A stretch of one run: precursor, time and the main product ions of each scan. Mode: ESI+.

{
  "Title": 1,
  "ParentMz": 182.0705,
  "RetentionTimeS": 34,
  "mz": [91.0508, 96.0428, 97.9664, 109.0673, 111.9668, 119.0476, 120.0539, 123.0446, 124.0485, 125.9642, 134.0591, 136.0753, 141.9586, 147.0437, 148.0476, 152.0704, 159.9694, 163.9355, 165.0277, 165.0544, 166.0468, 179.9952],
  "intensity": [152, 42, 148, 20, 45, 205, 24, 395, 30, 36, 27, 999, 55, 120, 27, 25, 208, 27, 20, 921, 42, 26]
}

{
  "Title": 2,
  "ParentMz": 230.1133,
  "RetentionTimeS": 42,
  "mz": [79.0557, 81.0342, 101.0600, 147.9444, 165.0997, 167.9965, 168.1156, 170.9984, 172.9551, 173.0153, 184.1092, 189.0067, 194.0860, 197.1208, 207.9605, 211.1059, 212.1046, 230.1147],
  "intensity": [69, 72, 83, 94, 60, 74, 97, 100, 57, 83, 146, 155, 66, 89, 66, 63, 63, 999]
}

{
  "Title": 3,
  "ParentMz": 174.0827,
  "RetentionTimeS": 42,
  "mz": [128.0258, 139.9561, 141.0491, 146.9922, 149.9497, 152.9504, 154.9639, 155.1103, 172.1956, 174.0803],
  "intensity": [103, 58, 79, 67, 61, 79, 73, 94, 73, 999]
}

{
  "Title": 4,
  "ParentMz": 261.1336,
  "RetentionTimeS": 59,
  "mz": [98.0589, 107.0482, 127.9917, 130.0495, 184.0823, 188.0711, 217.0132, 222.0918, 261.1313],
  "intensity": [123, 116, 92, 61, 99, 72, 85, 61, 999]
}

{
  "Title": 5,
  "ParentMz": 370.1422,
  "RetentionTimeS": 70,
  "mz": [114.0742, 150.0537, 151.0612, 162.0797, 164.0726, 175.0863, 207.0724, 221.0931, 225.0985, 232.0703, 242.8685, 265.0327, 267.1111, 283.1086, 291.1142, 296.1132, 297.1238, 308.1371, 309.1265, 326.1478, 349.0009, 370.1386],
  "intensity": [108, 439, 87, 96, 84, 148, 99, 179, 152, 99, 87, 111, 84, 93, 291, 99, 288, 263, 173, 832, 142, 999]
}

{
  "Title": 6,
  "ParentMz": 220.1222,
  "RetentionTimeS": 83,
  "mz": [90.0543, 90.9785, 98.0256, 103.0730, 112.9943, 116.0320, 124.0355, 142.0860, 154.9471, 160.0947, 184.0986, 194.9485, 194.9750, 202.1136],
  "intensity": [999, 140, 286, 173, 186, 333, 127, 120, 160, 186, 280, 160, 293, 852]
}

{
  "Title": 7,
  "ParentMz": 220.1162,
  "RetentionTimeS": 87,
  "mz": [90.0542, 116.0298, 124.0770, 132.1003, 142.0824, 158.9605, 166.0864, 172.1022, 177.0225, 184.0924, 185.0961, 195.9394, 196.0807, 196.9437, 202.1129, 220.1190],
  "intensity": [372, 125, 47, 65, 120, 68, 78, 47, 83, 310, 47, 55, 65, 57, 336, 999]
}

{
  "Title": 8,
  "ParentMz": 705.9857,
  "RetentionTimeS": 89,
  "mz": [200.9331, 224.0601, 262.0318, 285.9804, 305.0566, 316.9521, 377.9122, 413.0058, 414.9621, 443.9286, 454.7064, 454.7545, 518.0022, 518.0374, 562.0098, 602.0305, 619.9463, 643.8409, 644.0115, 645.0101, 703.2296, 705.9786],
  "intensity": [63, 70, 48, 116, 58, 68, 51, 68, 46, 56, 70, 46, 68, 68, 140, 155, 58, 73, 999, 106, 46, 269]
}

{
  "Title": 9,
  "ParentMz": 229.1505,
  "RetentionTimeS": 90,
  "mz": [84.9580, 112.9576, 120.9376, 145.9300, 163.9417, 164.0518, 181.9475, 186.9550, 204.9589, 229.1504],
  "intensity": [328, 447, 313, 328, 253, 283, 507, 403, 268, 999]
}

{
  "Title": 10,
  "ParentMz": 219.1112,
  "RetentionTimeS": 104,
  "mz": [84.9591, 172.0318, 176.9268, 194.9435, 199.9302, 203.1856, 217.1051, 219.1082],
  "intensity": [166, 229, 229, 291, 198, 187, 999, 947]
}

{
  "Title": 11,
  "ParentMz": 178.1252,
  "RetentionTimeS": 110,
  "mz": [91.0526, 117.0388, 119.0487, 128.9507, 131.0029, 149.0072, 159.0144, 178.1223],
  "intensity": [111, 46, 309, 63, 88, 42, 76, 999]
}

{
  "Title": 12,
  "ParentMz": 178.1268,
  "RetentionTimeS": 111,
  "mz": [84.9588, 91.0550, 92.0587, 104.9728, 116.9918, 118.9988, 119.0246, 119.0479, 128.9469, 132.0020, 155.9760],
  "intensity": [317, 655, 138, 158, 193, 158, 234, 999, 145, 145, 214]
}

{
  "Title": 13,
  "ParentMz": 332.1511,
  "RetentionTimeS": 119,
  "mz": [87.0435, 110.0713, 118.0738, 124.0762, 146.9813, 170.0811, 196.0729, 197.0582, 201.0746, 202.0820, 232.1004, 258.8600, 264.0793, 282.9705, 290.9633, 301.1283, 305.1229, 314.1443, 315.1239, 325.0564, 330.1584, 332.1498],
  "intensity": [76, 89, 114, 73, 120, 85, 82, 107, 92, 92, 79, 95, 82, 76, 149, 101, 130, 130, 76, 82, 66, 999]
}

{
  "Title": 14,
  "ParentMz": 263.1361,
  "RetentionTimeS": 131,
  "mz": [132.1021, 146.0627, 195.1127, 202.9998, 205.0459, 207.0543, 218.0990, 227.0610, 261.0826, 261.1312, 263.1376],
  "intensity": [29, 32, 26, 21, 25, 26, 73, 28, 29, 999, 504]
}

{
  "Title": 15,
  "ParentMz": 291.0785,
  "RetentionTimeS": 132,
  "mz": [131.0777, 132.0593, 133.9077, 137.1384, 161.1098, 173.0805, 194.0645, 195.0571, 199.1671, 206.0098, 221.0655, 228.0213, 231.0893, 244.1168, 251.0848, 254.1209, 258.0852, 265.1042, 266.9819, 274.1382, 289.0893, 291.0807],
  "intensity": [68, 42, 42, 68, 57, 53, 46, 44, 64, 48, 217, 57, 142, 53, 57, 72, 59, 66, 85, 44, 999, 661]
}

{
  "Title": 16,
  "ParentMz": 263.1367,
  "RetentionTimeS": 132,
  "mz": [76.0329, 214.0860, 261.1309, 263.1369],
  "intensity": [20, 21, 999, 374]
}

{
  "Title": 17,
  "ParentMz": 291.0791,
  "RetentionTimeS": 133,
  "mz": [107.0480, 115.0107, 131.0311, 150.0505, 151.0263, 175.0972, 177.0425, 178.9992, 182.0697, 189.0413, 196.9750, 231.0347, 232.0845, 244.1460, 249.1839, 272.1097, 282.8094, 284.9096, 285.0609, 289.0889, 289.1408, 289.1588],
  "intensity": [52, 80, 50, 76, 67, 48, 41, 87, 41, 43, 63, 52, 54, 61, 41, 54, 45, 39, 45, 999, 69, 59]
}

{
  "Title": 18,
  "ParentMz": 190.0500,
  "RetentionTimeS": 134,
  "mz": [100.9892, 113.0469, 116.0218, 144.0435, 149.9659, 162.0538, 173.0342, 190.0510],
  "intensity": [21, 20, 21, 139, 55, 435, 30, 999]
}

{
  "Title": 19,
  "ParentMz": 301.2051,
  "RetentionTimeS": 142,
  "mz": [89.0595, 133.0851, 134.0892, 177.1120, 195.1234, 239.1477, 283.1750, 284.1769, 285.1806],
  "intensity": [251, 265, 21, 157, 35, 24, 999, 124, 28]
}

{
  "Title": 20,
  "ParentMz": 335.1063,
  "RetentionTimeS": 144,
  "mz": [160.0496, 163.0276, 165.9758, 177.0433, 189.0414, 207.0511, 233.0692, 247.0847, 249.0391, 251.0790, 265.0943, 275.1095, 276.1101, 277.1001, 283.0539, 290.1623, 295.1138, 301.0967, 316.1389, 332.9913, 333.1161, 335.1041],
  "intensity": [47, 53, 39, 48, 38, 34, 70, 57, 35, 89, 55, 175, 49, 35, 37, 32, 34, 30, 37, 57, 999, 821]
}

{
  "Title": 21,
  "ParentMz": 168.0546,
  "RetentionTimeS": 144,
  "mz": [84.9591, 95.0816, 100.9887, 124.0590, 125.0890, 126.9568, 126.9684, 139.0539, 143.9729, 144.0021, 145.0168, 146.0414, 148.0555, 151.0085, 155.0226, 155.0461, 168.0553],
  "intensity": [144, 24, 28, 40, 19, 21, 22, 101, 22, 25, 18, 63, 31, 31, 22, 28, 999]
}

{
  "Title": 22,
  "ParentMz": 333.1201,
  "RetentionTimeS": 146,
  "mz": [97.9886, 145.0644, 155.0333, 169.0589, 175.1233, 186.0641, 188.0722, 198.0888, 214.0809, 217.1078, 223.0935, 227.2043, 228.2014, 275.1091, 285.0745, 305.9463, 314.2103, 316.1141, 317.1215, 325.8891, 331.1301, 333.1156],
  "intensity": [70, 87, 67, 61, 90, 61, 84, 61, 61, 82, 79, 61, 76, 224, 67, 64, 70, 111, 76, 64, 224, 999]
}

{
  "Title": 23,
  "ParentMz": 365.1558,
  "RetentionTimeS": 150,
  "mz": [84.0814, 102.0536, 167.9862, 182.0767, 189.1306, 190.9404, 244.0929, 251.0822, 267.0641, 284.1606, 290.0949, 291.0879, 301.1288, 305.1488, 320.1227, 346.1669, 347.1789, 350.1405, 350.1772, 358.6640, 363.1638, 365.1570],
  "intensity": [11, 12, 12, 40, 11, 22, 12, 21, 11, 13, 14, 14, 13, 19, 13, 19, 19, 12, 11, 12, 395, 999]
}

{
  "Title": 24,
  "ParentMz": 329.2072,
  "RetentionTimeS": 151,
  "mz": [89.0593, 90.0637, 131.0697, 133.0856, 134.0899, 135.0931, 177.1118, 178.1146, 221.1371, 222.1417, 239.1489, 283.1750, 327.2010, 329.2072],
  "intensity": [999, 74, 21, 959, 100, 22, 396, 34, 101, 29, 72, 68, 854, 53]
}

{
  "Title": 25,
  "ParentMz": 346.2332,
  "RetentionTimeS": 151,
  "mz": [89.0593, 90.0626, 133.0855, 134.0889, 177.1119, 178.1161, 221.1369, 239.1475, 283.1738, 327.2009, 328.2038, 329.2078, 344.2264],
  "intensity": [480, 22, 484, 41, 164, 21, 47, 38, 47, 999, 328, 51, 57]
}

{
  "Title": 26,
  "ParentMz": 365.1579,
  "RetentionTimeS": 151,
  "mz": [305.1547, 363.1621, 365.1604],
  "intensity": [91, 999, 172]
}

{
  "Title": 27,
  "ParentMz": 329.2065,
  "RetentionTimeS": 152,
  "mz": [87.0446, 89.0591, 90.0619, 91.0718, 107.0690, 133.0856, 134.0887, 177.1120, 178.1153, 195.1221, 221.1382, 222.1433, 239.1485, 283.1714, 327.2012, 329.2029],
  "intensity": [39, 999, 38, 21, 26, 947, 81, 414, 49, 32, 92, 24, 72, 114, 988, 44]
}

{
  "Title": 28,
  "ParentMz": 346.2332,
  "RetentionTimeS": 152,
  "mz": [89.0591, 90.0623, 133.0851, 134.0903, 177.1119, 221.1379, 239.1496, 283.1760, 327.2005, 328.2040, 329.2045, 344.2328],
  "intensity": [453, 35, 483, 26, 195, 43, 45, 43, 999, 331, 57, 45]
}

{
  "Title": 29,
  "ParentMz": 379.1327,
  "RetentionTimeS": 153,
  "mz": [122.8404, 146.0192, 158.7993, 160.0777, 163.0256, 176.1214, 181.0439, 189.0459, 207.0565, 221.0677, 222.0467, 233.0689, 247.0496, 256.1004, 319.1358, 321.1288, 367.2521, 376.9532, 377.0779, 377.1396, 377.2097, 379.1346],
  "intensity": [29, 24, 32, 27, 33, 28, 29, 87, 51, 50, 35, 25, 26, 26, 168, 32, 28, 24, 34, 999, 40, 695]
}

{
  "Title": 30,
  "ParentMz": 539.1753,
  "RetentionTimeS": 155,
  "mz": [81.0666, 139.0041, 147.0723, 168.0836, 195.1256, 255.1053, 259.1177, 271.0803, 344.0998, 361.1137, 395.1634, 409.1518, 417.1533, 419.2259, 421.1521, 453.9268, 469.0378, 498.5583, 521.2693, 523.1714, 537.2973, 539.1758],
  "intensity": [45, 43, 53, 57, 55, 57, 47, 47, 50, 55, 45, 43, 53, 60, 47, 52, 52, 60, 63, 55, 53, 999]
}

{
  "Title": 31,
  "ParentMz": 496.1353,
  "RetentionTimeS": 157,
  "mz": [106.0349, 124.0381, 161.0104, 175.0299, 232.0931, 245.1233, 247.1265, 250.0692, 329.1168, 333.1151, 335.0648, 357.2204, 373.0981, 374.0940, 411.2086, 419.1900, 439.1060, 440.2545, 446.8096, 457.9903, 481.2743, 496.1310],
  "intensity": [136, 390, 87, 75, 78, 84, 81, 115, 104, 107, 141, 87, 150, 90, 101, 95, 113, 87, 107, 92, 78, 999]
}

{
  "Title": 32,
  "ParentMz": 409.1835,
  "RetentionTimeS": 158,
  "mz": [116.0727, 131.0869, 163.1476, 201.0185, 217.1120, 219.0272, 227.9156, 231.0587, 233.0657, 234.2520, 249.0768, 276.1145, 310.1270, 325.1154, 333.0996, 343.1429, 364.1625, 378.1328, 389.1509, 391.2042, 407.1897, 409.1833],
  "intensity": [17, 14, 13, 15, 14, 13, 12, 12, 13, 12, 12, 12, 13, 19, 17, 22, 14, 19, 15, 30, 499, 999]
}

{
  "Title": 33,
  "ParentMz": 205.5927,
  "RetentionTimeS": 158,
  "mz": [89.0579, 118.1536, 124.0449, 126.0429, 139.0493, 143.0038, 145.0173, 146.9309, 149.0532, 152.0620, 159.1137, 160.0597, 161.0646, 163.0256, 173.2247, 174.0737, 179.0018, 181.0379, 181.0778, 183.0793, 189.0491, 190.0765],
  "intensity": [109, 75, 70, 199, 370, 93, 399, 78, 70, 96, 72, 153, 950, 298, 96, 72, 70, 194, 127, 999, 277, 80]
}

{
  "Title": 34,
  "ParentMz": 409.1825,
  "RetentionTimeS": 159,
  "mz": [349.1828, 350.1884, 407.1884, 409.1850],
  "intensity": [155, 23, 999, 403]
}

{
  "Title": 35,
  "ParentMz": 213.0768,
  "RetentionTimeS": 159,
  "mz": [84.9599, 99.0400, 103.0323, 113.0161, 117.9722, 130.0468, 130.9796, 139.0543, 141.0487, 147.0396, 161.0625, 168.1236, 172.0725, 179.0039, 183.0778, 187.0030, 189.0294, 191.0648, 193.8906, 204.0788, 205.0113, 213.0770],
  "intensity": [167, 127, 144, 196, 139, 191, 121, 531, 167, 826, 647, 173, 115, 110, 323, 156, 127, 208, 300, 208, 173, 999]
}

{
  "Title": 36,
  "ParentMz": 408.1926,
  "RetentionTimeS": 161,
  "mz": [349.1834, 350.1887, 408.1946],
  "intensity": [515, 49, 999]
}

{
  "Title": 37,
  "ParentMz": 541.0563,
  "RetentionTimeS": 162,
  "mz": [108.0440, 116.0283, 156.0112, 157.0126, 271.0312, 272.0344, 273.0275],
  "intensity": [36, 38, 459, 46, 999, 113, 91]
}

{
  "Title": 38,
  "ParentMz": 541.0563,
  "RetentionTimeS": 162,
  "mz": [92.0479, 156.0112, 157.0125, 271.0319, 272.0340, 273.0292],
  "intensity": [25, 442, 46, 999, 159, 102]
}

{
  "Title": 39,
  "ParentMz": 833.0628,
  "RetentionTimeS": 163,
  "mz": [271.0332, 293.0142, 294.0202, 295.0086, 311.0247, 312.0218, 563.0395, 564.0391, 565.0325],
  "intensity": [29, 999, 104, 68, 43, 20, 215, 49, 41]
}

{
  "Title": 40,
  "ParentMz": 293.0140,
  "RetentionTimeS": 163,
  "mz": [121.0974, 157.0128, 222.9714, 246.1091, 247.1000, 257.1897, 265.9951, 276.0668, 291.0953, 293.0144],
  "intensity": [55, 57, 41, 48, 55, 93, 67, 43, 67, 999]
}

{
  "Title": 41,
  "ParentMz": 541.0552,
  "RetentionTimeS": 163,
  "mz": [110.0292, 124.0780, 132.0803, 145.0339, 155.9805, 156.0111, 157.0221, 196.0635, 271.0321, 272.0304, 273.0233, 309.1096, 327.9919, 344.9952, 352.0795, 363.1190, 366.1859, 399.8651, 408.1612, 472.1279, 473.1075, 481.9489],
  "intensity": [48, 46, 75, 52, 45, 477, 45, 52, 999, 129, 64, 45, 45, 55, 48, 98, 54, 63, 46, 52, 66, 48]
}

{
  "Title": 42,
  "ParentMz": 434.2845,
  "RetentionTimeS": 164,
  "mz": [89.0592, 90.0631, 133.0856, 134.0893, 177.1117, 221.1358, 265.1637, 327.1990, 371.2282, 415.2539, 416.2568, 417.2584, 432.2806],
  "intensity": [339, 21, 372, 28, 191, 59, 41, 29, 35, 999, 225, 55, 331]
}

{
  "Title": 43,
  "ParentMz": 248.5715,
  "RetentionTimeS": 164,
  "mz": [80.0475, 106.0281, 118.0650, 123.0773, 124.0387, 125.0415, 126.0454, 126.0872, 129.0639, 135.1156, 136.0775, 155.9732, 156.9779, 160.9890, 174.0015, 177.1299, 206.9520, 207.0459, 215.0788, 220.0323, 229.0615, 246.9914],
  "intensity": [46, 105, 41, 38, 999, 113, 54, 36, 73, 38, 57, 50, 45, 41, 46, 38, 38, 41, 32, 39, 39, 43]
}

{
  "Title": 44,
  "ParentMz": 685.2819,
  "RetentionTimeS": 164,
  "mz": [89.0582, 133.0851, 139.0366, 156.0142, 177.1123, 181.0613, 221.1438, 271.0302, 273.1192, 311.1020, 321.0829, 329.8065, 415.2564, 416.2545, 429.1039, 437.2490, 455.9561, 524.2020, 581.0341, 621.3287, 675.5159, 683.2983],
  "intensity": [137, 444, 114, 149, 143, 117, 76, 96, 76, 114, 114, 76, 999, 213, 85, 99, 73, 82, 93, 117, 76, 134]
}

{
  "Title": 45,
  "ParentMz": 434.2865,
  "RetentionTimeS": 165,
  "mz": [89.0594, 133.0857, 134.0898, 177.1121, 221.1384, 227.1056, 265.1652, 283.1752, 327.1995, 371.2270, 415.2537, 416.2569, 417.2599, 432.2803],
  "intensity": [346, 397, 24, 198, 62, 24, 34, 21, 34, 35, 999, 232, 51, 324]
}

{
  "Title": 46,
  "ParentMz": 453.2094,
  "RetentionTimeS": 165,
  "mz": [195.7698, 204.8881, 307.1249, 317.1452, 363.1781, 393.2129, 411.1895, 419.0475, 445.2173, 451.2150, 451.3063, 451.6674, 453.2087],
  "intensity": [10, 11, 10, 10, 13, 53, 12, 10, 10, 487, 15, 11, 999]
}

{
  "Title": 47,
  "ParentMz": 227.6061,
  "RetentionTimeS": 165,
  "mz": [100.9903, 117.0383, 123.0503, 139.0526, 145.0182, 148.0557, 160.0587, 161.0637, 163.0308, 164.0317, 174.0721, 181.0382, 183.0775, 189.0431, 196.0896, 205.0905, 206.0913, 207.0527, 208.0592, 208.0902, 219.2420, 221.0685],
  "intensity": [42, 70, 46, 102, 213, 96, 117, 548, 238, 47, 134, 60, 593, 299, 71, 999, 144, 407, 68, 97, 55, 57]
}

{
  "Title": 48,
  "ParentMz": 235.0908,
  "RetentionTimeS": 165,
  "mz": [103.0772, 117.0589, 131.0502, 134.9719, 138.0320, 143.0727, 145.0200, 146.0420, 147.0355, 160.0477, 160.9909, 161.0666, 162.9219, 178.9968, 181.0825, 183.0705, 193.1113, 204.0718, 210.9524, 213.0732, 222.0161, 235.0901],
  "intensity": [68, 112, 146, 65, 411, 62, 68, 193, 96, 78, 68, 174, 109, 156, 87, 106, 109, 215, 143, 128, 59, 999]
}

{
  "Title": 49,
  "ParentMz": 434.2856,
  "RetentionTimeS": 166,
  "mz": [89.0593, 133.0854, 134.0893, 177.1116, 178.1160, 221.1381, 265.1652, 327.2002, 371.2279, 415.2537, 416.2572, 417.2625, 432.2802],
  "intensity": [321, 399, 31, 212, 20, 69, 24, 33, 34, 999, 202, 57, 314]
}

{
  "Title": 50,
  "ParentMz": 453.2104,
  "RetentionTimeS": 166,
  "mz": [393.2083, 394.2130, 451.2149, 453.2122],
  "intensity": [112, 28, 999, 195]
}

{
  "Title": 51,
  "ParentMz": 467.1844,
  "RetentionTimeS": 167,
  "mz": [121.0248, 145.0966, 181.0364, 231.2123, 239.1428, 277.1006, 294.1445, 301.1156, 312.1460, 320.1667, 321.1212, 335.1508, 335.8284, 341.0773, 387.1044, 407.1833, 408.1929, 430.0603, 448.4085, 457.1663, 465.1960, 467.1855],
  "intensity": [45, 49, 45, 56, 64, 59, 53, 49, 41, 41, 62, 67, 53, 43, 41, 112, 67, 43, 51, 48, 940, 999]
}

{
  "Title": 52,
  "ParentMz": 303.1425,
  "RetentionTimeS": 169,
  "mz": [84.0789, 116.9126, 125.0965, 159.0939, 168.0471, 171.0962, 177.0858, 180.0982, 183.1705, 199.0787, 201.9564, 210.1239, 217.1171, 224.1588, 227.1236, 237.1582, 238.1273, 246.1464, 268.1091, 289.0905, 301.0991, 303.1424],
  "intensity": [54, 63, 54, 72, 112, 58, 56, 74, 58, 54, 72, 72, 67, 49, 58, 67, 67, 72, 65, 52, 52, 999]
}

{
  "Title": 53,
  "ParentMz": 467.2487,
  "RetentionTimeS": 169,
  "mz": [122.1061, 169.0845, 174.0753, 179.1052, 206.1068, 267.1053, 301.0767, 313.0875, 313.1201, 330.1881, 349.1800, 350.1902, 364.8574, 387.0631, 407.1906, 419.1778, 421.0554, 428.1425, 457.1425, 465.1247, 465.1989, 467.2500],
  "intensity": [81, 96, 75, 96, 78, 72, 81, 98, 81, 81, 87, 113, 116, 72, 78, 133, 81, 72, 93, 177, 666, 999]
}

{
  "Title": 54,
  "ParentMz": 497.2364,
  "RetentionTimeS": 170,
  "mz": [105.0721, 132.0933, 226.0363, 263.1402, 283.0233, 284.0782, 292.1561, 297.0210, 299.1770, 310.1689, 338.0752, 393.2177, 394.2184, 403.2108, 425.3988, 426.0281, 445.2209, 451.2249, 468.0543, 481.2457, 495.2422, 497.2353],
  "intensity": [12, 11, 15, 11, 13, 11, 11, 14, 12, 13, 11, 24, 16, 13, 12, 16, 17, 19, 18, 13, 256, 999]
}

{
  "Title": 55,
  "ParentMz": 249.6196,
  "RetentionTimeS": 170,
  "mz": [101.0586, 117.0369, 126.0470, 145.0169, 146.0180, 161.0643, 163.0278, 165.1114, 174.0751, 183.0794, 189.0430, 193.0553, 196.0826, 205.0911, 207.0551, 209.0660, 225.0635, 227.1041, 228.1085, 229.0998, 233.0713, 236.9269],
  "intensity": [50, 46, 100, 151, 45, 255, 241, 50, 167, 134, 307, 46, 42, 558, 250, 49, 71, 999, 170, 45, 446, 53]
}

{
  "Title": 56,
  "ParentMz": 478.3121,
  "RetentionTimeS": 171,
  "mz": [87.0433, 89.0593, 90.0621, 133.0856, 134.0889, 177.1119, 221.1369, 249.1160, 265.1650, 283.1758, 309.1908, 371.2278, 415.2523, 459.2800, 460.2834, 461.2861, 476.3067, 478.3122],
  "intensity": [28, 427, 24, 522, 34, 248, 76, 27, 46, 22, 29, 28, 35, 999, 250, 54, 524, 28]
}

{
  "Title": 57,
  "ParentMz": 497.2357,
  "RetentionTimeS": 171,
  "mz": [438.2388, 495.2432, 497.2375],
  "intensity": [13, 637, 999]
}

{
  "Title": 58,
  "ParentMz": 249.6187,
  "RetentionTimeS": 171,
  "mz": [124.0395, 126.0431, 139.0504, 145.0172, 161.0644, 162.0656, 163.0278, 174.0733, 177.0508, 181.0357, 183.0780, 189.0422, 196.0883, 205.0888, 207.0543, 218.1038, 226.0723, 227.1038, 228.1088, 233.0094, 233.0703, 234.0738],
  "intensity": [86, 63, 158, 243, 249, 83, 225, 111, 72, 62, 437, 448, 104, 400, 380, 60, 65, 999, 73, 75, 379, 88]
}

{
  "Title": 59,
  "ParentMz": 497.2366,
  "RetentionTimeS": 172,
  "mz": [437.2374, 495.2410, 497.2413],
  "intensity": [105, 999, 131]
}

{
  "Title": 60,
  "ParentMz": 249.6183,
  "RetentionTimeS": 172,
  "mz": [89.0611, 106.0283, 107.0293, 118.0433, 124.0383, 125.0420, 139.0525, 145.0174, 148.0574, 152.0586, 161.0640, 163.0314, 163.0676, 183.0776, 189.0444, 196.0824, 205.0896, 207.0531, 212.8144, 225.0657, 227.1036, 233.0703],
  "intensity": [49, 250, 91, 45, 999, 44, 91, 249, 79, 46, 284, 104, 45, 130, 170, 43, 152, 209, 97, 101, 326, 308]
}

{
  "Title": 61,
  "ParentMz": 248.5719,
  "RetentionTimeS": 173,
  "mz": [78.0312, 80.0471, 106.0288, 107.0325, 123.1162, 124.0387, 137.0447, 145.0162, 147.1151, 148.0569, 150.1379, 161.0626, 169.1195, 196.0861, 205.0909, 207.0542, 215.0164, 218.9168, 225.0679, 227.1024, 229.1363, 233.0741],
  "intensity": [71, 65, 603, 68, 68, 999, 71, 79, 98, 96, 76, 150, 57, 213, 98, 423, 71, 63, 65, 265, 63, 87]
}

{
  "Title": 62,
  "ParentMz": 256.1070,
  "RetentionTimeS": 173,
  "mz": [124.1115, 133.0821, 138.0334, 139.0511, 152.0592, 159.0422, 161.0645, 162.0900, 168.0497, 177.0577, 182.0291, 182.0628, 183.0859, 189.0480, 189.1081, 205.0957, 206.9214, 227.1039, 233.0719, 239.1512, 249.0689, 256.1063],
  "intensity": [83, 91, 86, 93, 99, 112, 189, 86, 109, 99, 83, 132, 143, 106, 80, 174, 80, 96, 109, 86, 86, 999]
}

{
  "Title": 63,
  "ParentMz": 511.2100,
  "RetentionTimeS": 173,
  "mz": [195.0522, 207.0579, 233.0711, 247.1574, 251.0800, 304.1146, 321.1283, 323.2200, 349.0603, 359.7620, 381.1112, 389.0651, 393.2076, 431.1653, 433.2300, 451.2079, 457.8220, 474.1872, 499.0839, 509.1235, 509.2218, 511.2133],
  "intensity": [32, 33, 39, 45, 32, 32, 47, 32, 33, 38, 33, 35, 34, 39, 53, 84, 41, 34, 35, 44, 999, 672]
}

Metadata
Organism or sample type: Homo sapiens
Acquired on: maXis impact HD
Study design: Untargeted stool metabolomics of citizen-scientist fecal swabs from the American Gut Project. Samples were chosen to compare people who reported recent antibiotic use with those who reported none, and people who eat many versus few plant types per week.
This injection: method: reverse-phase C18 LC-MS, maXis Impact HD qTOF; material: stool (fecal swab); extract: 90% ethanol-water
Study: American Gut Phase 1 - Metabolomics
